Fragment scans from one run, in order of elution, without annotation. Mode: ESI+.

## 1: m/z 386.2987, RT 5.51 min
67.058:6%|81.072:18%
83.091:13%|85.033:11%
93.074:6%|95.089:100%
96.092:8%|97.107:9%
109.105:88%|110.108:10%
123.120:24%|131.089:7%
133.104:6%|144.104:23%
145.053:8%|145.106:6%
165.167:44%|183.178:49%
187.147:8%|229.111:19%
327.221:9%|384.334:6%

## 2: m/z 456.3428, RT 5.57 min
85.033:100%|93.074:9%
95.089:13%|107.089:12%
109.104:10%|121.104:41%
133.104:12%|135.120:40%
144.105:33%|145.107:10%
147.120:16%|149.136:19%
159.119:10%|161.136:11%
165.131:11%|241.197:11%
249.223:10%|259.208:23%
277.218:96%|278.222:22%
361.239:25%|379.250:32%

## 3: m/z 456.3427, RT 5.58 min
81.074:7%|85.032:100%
93.074:7%|95.089:12%
107.089:9%|109.105:9%
121.105:32%|133.105:10%
135.120:32%|144.105:31%
145.106:7%|147.120:16%
149.136:14%|161.136:11%
165.131:9%|241.198:8%
249.224:7%|259.208:15%
277.219:72%|278.222:15%
361.239:18%|379.250:23%

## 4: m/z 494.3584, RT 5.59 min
85.032:42%|123.047:74%
124.050:6%|137.062:4%
144.106:13%|149.062:7%
149.101:6%|149.135:4%
163.080:6%|165.094:7%
173.134:4%|177.093:3%
221.155:3%|305.250:19%
306.255:4%|333.245:100%
334.248:25%|351.259:4%
399.255:3%|435.274:20%
436.271:5%|492.334:13%

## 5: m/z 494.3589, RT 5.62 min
85.033:53%|95.090:7%
107.089:8%|109.104:9%
123.047:75%|124.051:8%
144.105:13%|145.106:8%
147.119:8%|149.101:11%
151.115:6%|159.121:6%
305.248:17%|306.248:9%
333.245:100%|334.246:31%
435.276:18%|436.280:9%
439.325:7%|491.302:6%
491.333:8%|492.336:12%

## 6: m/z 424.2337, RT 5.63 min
84.085:15%|103.058:9%
105.073:11%|120.084:100%
121.087:11%|130.069:18%
148.079:45%|149.081:8%
166.090:8%|186.130:57%
187.133:10%|188.147:8%
214.125:9%|222.130:20%
231.151:95%|232.154:16%
268.134:7%|277.156:44%
278.159:7%|333.197:31%
334.200:10%|379.203:25%

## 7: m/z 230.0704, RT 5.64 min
115.057:5%|129.074:4%
130.032:17%|130.067:3%
140.053:6%|141.073:3%
147.029:4%|154.068:5%
156.084:7%|158.063:30%
169.054:41%|170.062:8%
174.039:20%|184.023:4%
184.080:6%|186.041:4%
196.075:4%|197.085:9%
202.034:100%|202.072:9%
203.037:7%|215.043:11%

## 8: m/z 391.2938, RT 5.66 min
107.089:24%|119.089:23%
121.105:24%|133.104:36%
145.104:31%|147.121:50%
149.135:26%|159.120:40%
161.135:48%|185.135:23%
199.151:27%|201.167:38%
211.151:22%|213.166:25%
215.181:43%|309.258:54%
327.270:62%|337.253:47%
353.246:21%|355.265:100%
356.267:21%|373.274:21%

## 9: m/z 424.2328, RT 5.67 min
84.085:3%|103.057:2%
105.072:3%|118.069:3%
120.084:20%|130.068:5%
135.121:2%|148.079:5%
153.105:5%|186.130:13%
201.143:3%|202.109:3%
214.126:4%|229.135:8%
230.141:4%|231.151:100%
232.155:14%|277.156:7%
331.182:3%|333.198:7%
334.199:3%|379.201:4%

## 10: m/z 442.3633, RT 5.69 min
81.075:3%|83.089:5%
85.033:100%|86.035:5%
95.089:6%|97.105:5%
107.088:3%|109.104:6%
111.120:3%|119.089:2%
121.104:5%|123.120:4%
133.104:5%|144.105:22%
145.106:3%|147.120:4%
149.136:3%|161.135:3%
163.150:2%|245.228:4%
263.240:6%|365.269:4%

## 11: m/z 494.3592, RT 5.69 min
85.032:46%|86.036:2%
109.105:2%|123.047:86%
124.051:7%|137.063:5%
144.105:17%|145.108:3%
149.062:3%|163.079:6%
165.095:6%|305.249:22%
306.251:6%|333.244:100%
334.248:28%|335.251:2%
351.254:2%|357.240:2%
435.275:22%|436.280:8%

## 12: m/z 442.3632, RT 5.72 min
81.074:5%|83.090:4%
85.032:100%|86.036:5%
95.089:9%|97.105:4%
107.089:4%|109.104:8%
111.120:3%|119.088:3%
121.104:3%|133.104:4%
135.119:3%|144.105:20%
145.107:4%|147.118:3%
149.136:4%|157.053:3%
161.136:5%|263.239:5%
365.272:3%|369.281:4%

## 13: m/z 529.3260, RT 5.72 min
107.090:16%|123.084:13%
133.103:11%|137.062:10%
147.120:12%|195.102:59%
205.134:13%|247.173:14%
355.265:11%|356.267:10%
357.272:10%|368.235:11%
413.274:10%|473.322:10%
507.296:11%|509.292:14%
511.301:17%|513.352:16%
526.275:11%|526.315:13%
527.301:100%

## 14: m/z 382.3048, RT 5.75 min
69.075:16%|81.074:11%
85.032:100%|86.035:8%
95.089:7%|107.089:11%
109.104:42%|121.104:9%
123.119:28%|139.113:6%
144.104:57%|147.120:18%
153.131:21%|161.135:7%
165.131:6%|171.069:8%
177.168:8%|203.183:12%
241.146:9%|253.147:10%
255.161:17%|267.161:10%

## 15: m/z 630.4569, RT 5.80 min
103.079:16%|117.094:8%
131.073:100%|132.077:9%
175.136:6%|189.115:11%
247.157:6%|305.195:2%
563.376:10%

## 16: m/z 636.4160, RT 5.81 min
563.378:100%|564.379:26%
565.384:5%

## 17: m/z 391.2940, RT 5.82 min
107.089:8%|133.104:11%
145.104:54%|146.108:7%
147.119:14%|149.135:20%
159.120:12%|161.135:11%
187.150:7%|199.150:17%
201.166:15%|213.166:15%
215.181:20%|227.181:9%
245.154:8%|309.260:100%
310.262:24%|319.244:10%
337.254:25%|355.264:56%
356.268:13%|373.275:9%

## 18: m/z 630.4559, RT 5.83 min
103.079:16%|117.094:10%
131.073:100%|132.077:8%
175.136:5%|189.115:13%
190.119:2%|233.177:3%
247.154:4%|563.376:11%

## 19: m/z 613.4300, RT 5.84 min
59.057:4%|103.080:26%
109.104:3%|117.093:15%
126.026:4%|131.073:100%
132.078:7%|133.080:3%
146.062:4%|159.120:3%
171.107:3%|175.136:6%
180.106:4%|189.115:6%
233.179:4%|309.257:5%
337.249:5%|355.264:4%
373.268:4%|462.266:12%
463.274:3%|611.304:3%

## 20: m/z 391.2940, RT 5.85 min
107.089:11%|119.089:9%
121.105:10%|133.104:11%
145.104:66%|147.119:20%
149.135:25%|159.119:15%
161.135:11%|185.134:9%
199.151:25%|201.166:20%
213.166:18%|215.182:22%
227.181:12%|245.156:9%
309.259:100%|310.263:25%
319.243:10%|337.253:23%
355.264:56%|356.268:13%

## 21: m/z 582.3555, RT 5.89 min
127.089:3%|128.053:2%
135.121:2%|146.063:100%
147.067:11%|159.120:2%
174.058:56%|175.060:7%
192.068:67%|193.072:11%
337.253:3%|355.266:9%
356.272:2%

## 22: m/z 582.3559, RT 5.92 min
81.074:4%|121.102:4%
127.087:10%|146.063:100%
147.065:7%|147.120:4%
151.078:5%|155.085:17%
174.057:51%|175.059:7%
190.052:5%|192.068:55%
193.071:8%|212.113:5%
240.104:8%|242.114:5%
355.263:7%|377.151:6%
481.328:4%|499.336:4%
579.355:7%|582.364:4%

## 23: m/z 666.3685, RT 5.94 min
70.070:26%|81.075:11%
127.091:27%|155.085:56%
157.066:10%|157.101:42%
185.095:35%|214.121:27%
226.120:11%|242.116:34%
254.117:49%|288.105:23%
306.113:100%|307.117:16%
313.153:50%|337.244:9%
341.148:27%|345.123:15%
346.131:9%|363.135:48%
364.136:10%|444.155:26%

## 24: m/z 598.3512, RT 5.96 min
145.103:3%|146.063:23%
147.065:2%|159.119:3%
162.058:88%|163.061:10%
190.052:57%|191.057:8%
208.063:100%|209.066:8%
209.134:3%|213.166:4%
227.181:3%|245.157:3%
319.243:3%|337.254:8%
355.265:67%|356.267:18%
373.272:3%|462.269:10%
463.269:3%|464.277:2%

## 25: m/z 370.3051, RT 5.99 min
85.032:100%|86.035:7%
93.074:5%|95.090:6%
107.088:5%|119.090:6%
121.104:8%|131.089:5%
135.121:7%|144.106:14%
145.104:6%|147.120:8%
149.136:5%|159.118:5%
161.136:5%|171.120:5%
185.136:7%|191.182:8%
209.192:5%|268.263:13%
311.224:8%|355.264:11%

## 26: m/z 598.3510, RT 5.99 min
146.064:32%|147.067:2%
147.119:2%|159.120:2%
161.135:2%|162.058:100%
163.061:10%|190.052:62%
191.055:7%|199.150:2%
208.063:93%|209.067:11%
227.146:2%|245.155:4%
247.171:2%|319.243:2%
337.253:6%|355.264:79%
356.267:21%|357.272:3%
462.266:8%|549.307:3%

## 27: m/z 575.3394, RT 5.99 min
116.074:6%|124.115:7%
158.100:11%|172.118:10%
206.102:8%|229.156:10%
271.182:100%|272.185:20%
299.177:51%|300.181:12%
319.185:30%|320.190:7%
347.180:10%|348.182:2%
412.260:11%|413.266:4%

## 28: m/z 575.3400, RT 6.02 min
86.099:2%|116.074:6%
124.117:5%|158.099:12%
159.102:2%|172.118:12%
206.102:10%|207.103:2%
229.156:9%|230.162:3%
271.182:100%|272.185:20%
299.177:44%|300.181:11%
319.184:27%|320.189:7%
347.179:7%|412.262:11%
413.262:3%

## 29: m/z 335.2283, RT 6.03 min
105.073:4%|121.104:4%
123.085:5%|135.120:7%
151.078:100%|152.082:10%
153.088:4%|161.137:4%
177.097:5%|191.107:13%
259.090:4%

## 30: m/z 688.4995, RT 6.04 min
103.079:9%|117.094:11%
131.074:100%|132.076:7%
175.135:10%|189.115:12%
233.175:2%|247.157:7%
305.195:3%|621.421:6%
671.455:3%

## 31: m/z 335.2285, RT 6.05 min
107.092:3%|109.107:4%
123.082:7%|135.119:4%
147.121:3%|149.098:3%
151.078:100%|152.082:9%
159.122:3%|177.091:4%
191.110:16%|205.125:5%

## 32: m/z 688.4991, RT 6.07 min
103.079:13%|117.094:9%
131.074:100%|132.077:7%
175.136:7%|189.114:15%
233.179:2%|247.157:6%
305.198:3%|621.418:7%

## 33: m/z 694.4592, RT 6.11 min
335.220:8%|383.220:6%
621.419:100%|622.425:24%
623.429:5%

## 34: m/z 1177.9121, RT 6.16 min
339.270:5%|357.281:100%
358.284:25%|359.287:3%
375.291:19%|376.294:5%
393.301:2%|767.583:3%
785.594:15%|786.597:8%

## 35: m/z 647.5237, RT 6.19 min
81.073:3%|95.089:4%
109.104:5%|121.104:3%
123.120:5%|135.120:3%
137.135:4%|147.120:4%
161.135:3%|179.146:2%
209.155:2%|243.213:7%
261.224:19%|262.228:3%
279.233:100%|280.237:20%
297.244:27%|298.249:6%
315.253:3%|357.280:3%

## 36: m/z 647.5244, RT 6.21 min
81.075:3%|95.088:4%
109.105:6%|123.120:6%
135.120:4%|137.136:4%
147.121:3%|161.135:3%
165.129:2%|179.145:2%
209.156:2%|223.172:2%
243.212:6%|261.223:15%
262.226:4%|279.234:100%
280.237:23%|297.245:33%
298.248:6%|315.255:3%

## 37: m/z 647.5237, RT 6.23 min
81.074:2%|95.089:5%
109.105:6%|121.104:3%
123.120:4%|135.119:4%
137.135:3%|147.120:2%
161.135:4%|165.130:3%
179.146:3%|195.141:2%
209.156:2%|223.173:2%
243.211:6%|261.224:21%
262.225:4%|279.234:100%
280.237:22%|297.244:29%
298.248:6%|315.254:4%

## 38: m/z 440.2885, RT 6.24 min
81.075:6%|116.075:7%
119.090:6%|123.120:8%
133.106:8%|135.121:7%
137.136:6%|149.100:6%
158.096:17%|161.135:7%
165.092:7%|173.135:6%
175.120:15%|185.136:6%
187.150:11%|191.107:8%
268.266:7%|299.261:100%
300.263:20%|378.308:7%
437.348:29%|438.352:14%

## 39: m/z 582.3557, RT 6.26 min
128.053:2%|146.063:100%
147.066:11%|147.120:2%
159.120:2%|174.058:66%
175.061:8%|192.068:91%
193.071:12%|199.151:2%
213.166:3%|245.155:6%
247.172:3%|273.187:2%
337.254:3%|355.264:70%
356.268:20%|357.272:2%

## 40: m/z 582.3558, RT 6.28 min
146.063:100%|147.066:10%
147.120:2%|159.120:2%
161.136:2%|174.058:65%
175.060:9%|192.068:89%
193.071:8%|213.168:2%
227.144:2%|227.181:3%
245.156:6%|273.188:2%
337.255:3%|355.265:73%
356.268:21%|357.267:2%

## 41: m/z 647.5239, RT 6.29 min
81.074:3%|95.089:4%
109.104:6%|121.105:4%
123.120:5%|135.119:4%
137.135:3%|147.119:3%
155.109:2%|161.135:3%
165.131:2%|179.144:2%
187.152:2%|223.172:2%
243.213:7%|261.223:21%
262.226:3%|279.233:100%
280.236:22%|297.244:30%
298.247:6%|315.254:2%

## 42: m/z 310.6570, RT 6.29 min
95.089:8%|123.047:16%
131.089:8%|133.105:10%
145.105:17%|147.117:8%
159.122:8%|184.009:9%
186.027:13%|199.151:9%
202.021:13%|204.035:19%
220.030:20%|222.045:29%
227.183:13%|230.016:26%
238.042:27%|240.057:23%
248.025:55%|266.035:100%
267.039:16%|284.045:8%

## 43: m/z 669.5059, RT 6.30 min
109.102:10%|117.095:24%
121.107:9%|131.071:16%
175.133:8%|184.075:13%
192.065:17%|277.218:8%
335.220:9%|355.244:13%
620.288:21%|621.295:8%
636.269:9%|666.463:11%
667.372:8%|667.477:100%

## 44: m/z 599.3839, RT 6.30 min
126.025:3%|141.020:3%
146.063:55%|147.066:6%
147.119:3%|174.057:47%
175.061:6%|192.068:100%
193.072:11%|214.050:10%
245.155:3%|247.171:3%
255.213:2%|319.244:2%
337.254:7%|355.264:73%
356.268:19%|357.271:3%
373.276:4%|413.270:6%
462.268:5%|463.269:2%

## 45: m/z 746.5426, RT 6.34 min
103.079:12%|115.078:2%
117.094:12%|131.073:100%
132.077:8%|175.135:7%
189.115:12%|190.120:2%
233.178:4%|247.157:7%
305.198:3%|679.459:7%

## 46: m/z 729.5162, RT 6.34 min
99.085:2%|103.079:20%
117.094:10%|118.098:2%
131.073:100%|132.077:12%
175.138:8%|189.115:4%
247.159:3%|337.240:3%
339.256:4%|583.248:2%
653.322:2%

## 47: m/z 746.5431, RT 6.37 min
103.079:14%|115.078:2%
117.095:8%|131.074:100%
132.077:6%|175.136:8%
189.115:12%|233.179:2%
247.157:6%|305.198:3%
679.463:8%

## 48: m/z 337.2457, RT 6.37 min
111.049:5%|123.020:5%
123.047:100%|124.052:5%
137.063:10%|145.104:4%
146.062:3%|149.062:6%
161.135:4%|163.078:4%
291.235:12%|319.226:14%
335.222:4%

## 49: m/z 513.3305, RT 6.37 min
126.026:5%|131.079:5%
135.119:4%|213.168:4%
327.199:4%|329.180:5%
395.251:4%|411.251:4%
413.229:30%|414.232:12%
493.292:40%|494.297:9%
495.306:12%|496.313:5%
510.297:4%|510.323:4%
511.304:100%

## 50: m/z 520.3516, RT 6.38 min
86.101:3%|125.003:4%
165.095:3%|184.076:100%
185.081:6%|467.280:2%
517.355:8%|518.351:4%
518.392:3%

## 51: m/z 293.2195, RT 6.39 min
81.036:8%|81.074:6%
91.057:16%|93.074:10%
95.053:14%|95.090:7%
109.066:6%|109.105:8%
121.067:8%|133.101:8%
135.085:6%|145.103:8%
151.115:100%|152.117:10%
165.129:8%|177.131:12%

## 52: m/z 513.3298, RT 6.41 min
135.120:6%|147.117:5%
151.115:5%|153.096:6%
165.095:11%|329.178:5%
413.231:6%|493.293:29%
494.300:6%|511.303:100%

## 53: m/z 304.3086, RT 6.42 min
91.058:89%|92.060:6%
212.239:100%|213.243:14%
254.286:3%|284.296:5%

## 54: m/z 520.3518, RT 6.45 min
86.100:5%|104.110:22%
125.003:6%|184.076:100%
185.079:6%|258.112:3%
337.275:3%|502.329:4%

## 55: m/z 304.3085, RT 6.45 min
91.058:92%|92.061:6%
93.072:2%|135.119:4%
212.239:100%|213.243:13%
254.288:3%

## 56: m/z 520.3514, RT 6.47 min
86.101:6%|104.110:24%
125.002:7%|184.076:100%
185.078:6%|258.114:3%
337.274:3%|502.331:3%

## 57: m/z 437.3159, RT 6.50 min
93.074:17%|107.089:20%
119.089:17%|121.105:24%
133.105:9%|145.104:15%
147.120:44%|148.124:11%
149.137:23%|151.078:15%
159.121:18%|165.094:100%
166.098:10%|169.102:8%
173.136:10%|179.110:9%
191.108:12%|201.168:11%
203.108:8%|205.122:15%
231.140:15%|241.122:8%

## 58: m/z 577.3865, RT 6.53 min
97.068:12%|109.068:15%
141.021:51%|142.025:5%
147.120:5%|159.032:12%
203.146:8%|229.160:4%
231.177:5%|245.193:4%
253.198:9%|257.192:30%
258.195:5%|271.207:17%
299.238:5%|365.322:14%
366.325:6%|383.333:100%
384.335:35%|385.341:5%
401.342:31%|402.346:11%

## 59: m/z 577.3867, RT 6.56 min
97.068:15%|109.068:15%
141.021:49%|149.099:7%
159.032:13%|159.119:5%
185.134:5%|203.146:9%
217.160:6%|229.161:5%
231.175:5%|253.197:6%
257.192:30%|258.196:5%
271.207:18%|299.240:6%
365.321:14%|383.332:100%
384.336:36%|385.335:4%
401.341:27%|402.347:8%

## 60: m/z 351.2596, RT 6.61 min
98.978:11%|109.106:5%
111.046:5%|116.986:7%
121.033:6%|123.047:100%
124.047:4%|137.064:8%
151.078:6%|175.082:4%
179.040:6%|189.125:5%
196.062:6%|208.999:5%
305.253:5%|333.242:15%
334.249:5%|349.229:8%

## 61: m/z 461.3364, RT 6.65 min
95.090:6%|109.105:5%
119.089:5%|121.104:5%
133.105:7%|135.121:5%
147.119:5%|149.099:6%
151.078:100%|152.081:10%
159.121:4%|161.135:6%
163.152:4%|165.092:6%
175.149:5%|177.095:6%
191.109:35%|192.112:5%
203.109:4%|205.125:19%
213.168:4%|215.183:4%

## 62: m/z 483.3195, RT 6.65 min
103.044:8%|105.073:9%
121.105:13%|135.121:8%
161.100:9%|165.096:11%
217.130:8%|308.296:100%
309.299:32%|333.242:27%
334.243:9%|335.193:9%
407.205:8%|423.330:11%
441.337:15%|463.289:8%
481.293:21%|481.329:16%

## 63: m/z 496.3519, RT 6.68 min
86.100:9%|104.110:31%
125.001:7%|145.105:5%
159.119:4%|161.139:4%
163.150:5%|165.092:7%
184.075:100%|185.078:4%
213.165:6%|227.177:4%
241.199:4%|287.236:5%
333.241:10%|409.236:12%
410.240:6%|425.345:11%
426.343:6%|478.327:7%
493.292:26%|494.298:10%

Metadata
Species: Mus musculus
Acquired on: impact
Sample: health: healthy; treatment: uninfected control; material: feces; latitude and longitude as deposited: 32.84 N, 117.26 W; extract: 50% methanol; time: day 7 post-infection; infection phase: post; method: LC-MS C18 positive ESI, maXis Impact
Keywords: Chagas, fecal, Trypanosoma cruzi
